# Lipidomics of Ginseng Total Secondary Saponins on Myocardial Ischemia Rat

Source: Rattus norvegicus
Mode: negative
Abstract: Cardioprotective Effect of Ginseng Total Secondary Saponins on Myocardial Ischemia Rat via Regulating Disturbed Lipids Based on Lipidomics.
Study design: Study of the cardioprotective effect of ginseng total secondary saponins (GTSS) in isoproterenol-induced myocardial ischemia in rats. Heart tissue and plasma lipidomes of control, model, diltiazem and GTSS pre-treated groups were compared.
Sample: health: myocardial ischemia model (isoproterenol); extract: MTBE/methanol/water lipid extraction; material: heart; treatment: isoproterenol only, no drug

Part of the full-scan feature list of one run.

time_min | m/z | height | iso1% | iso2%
11.39 | 863.482 | 3.0e6 | 45 | 11
11.39 | 431.742 | 9.6e4 | 47 | -
11.39 | 431.747 | 2.5e4 | 43 | -
11.40 | 885.466 | 1.6e5 | 45 | 10
11.40 | 953.454 | 3.6e4 | 48 | 13
11.49 | 841.503 | 1.9e4 | 46 | -
11.55 | 817.503 | 4.1e4 | 47 | 12
11.55 | 889.500 | 3.3e4 | 52 | 12
11.57 | 639.411 | 5.0e4 | 40 | 5
11.57 | 564.344 | 3.1e4 | 34 | -
11.59 | 849.468 | 4.1e4 | 48 | 10
11.62 | 925.523 | 6.0e4 | 48 | 15
11.68 | 740.493 | 1.4e5 | 33 | 6
11.68 | 713.473 | 1.1e5 | 39 | 31
11.68 | 826.558 | 1.1e5 | 45 | 31
11.68 | 853.576 | 1.0e5 | 42 | 11
11.68 | 966.662 | 2.0e4 | 49 | -
11.69 | 769.502 | 1.4e5 | 44 | 9
11.69 | 572.362 | 4.8e4 | - | -
11.69 | 939.642 | 4.0e4 | 39 | 22
11.69 | 738.508 | 3.3e4 | 39 | -
11.69 | 941.702 | 2.9e4 | - | -
11.69 | 574.361 | 2.2e4 | - | -
11.69 | 940.705 | 2.2e4 | - | -
11.69 | 915.705 | 1.5e4 | 88 | -
11.71 | 817.502 | 4.1e4 | 47 | 8
11.71 | 836.586 | 1.9e4 | 53 | -
11.71 | 723.502 | 1.6e4 | 41 | -
11.73 | 922.559 | 2.8e4 | 49 | -
11.73 | 784.492 | 2.2e4 | 42 | -
11.75 | 865.499 | 6.6e5 | 48 | 12
11.75 | 869.533 | 1.0e5 | 49 | 13
11.75 | 887.482 | 9.6e4 | 48 | 9
11.75 | 839.484 | 5.6e4 | 45 | 11
11.75 | 857.517 | 5.1e4 | 45 | 13
11.75 | 793.503 | 3.7e4 | 43 | -
11.75 | 432.749 | 2.9e4 | 47 | -
11.75 | 937.521 | 2.7e4 | 47 | -
11.75 | 843.517 | 2.4e4 | 47 | -
11.75 | 943.700 | 2.3e4 | 59 | -
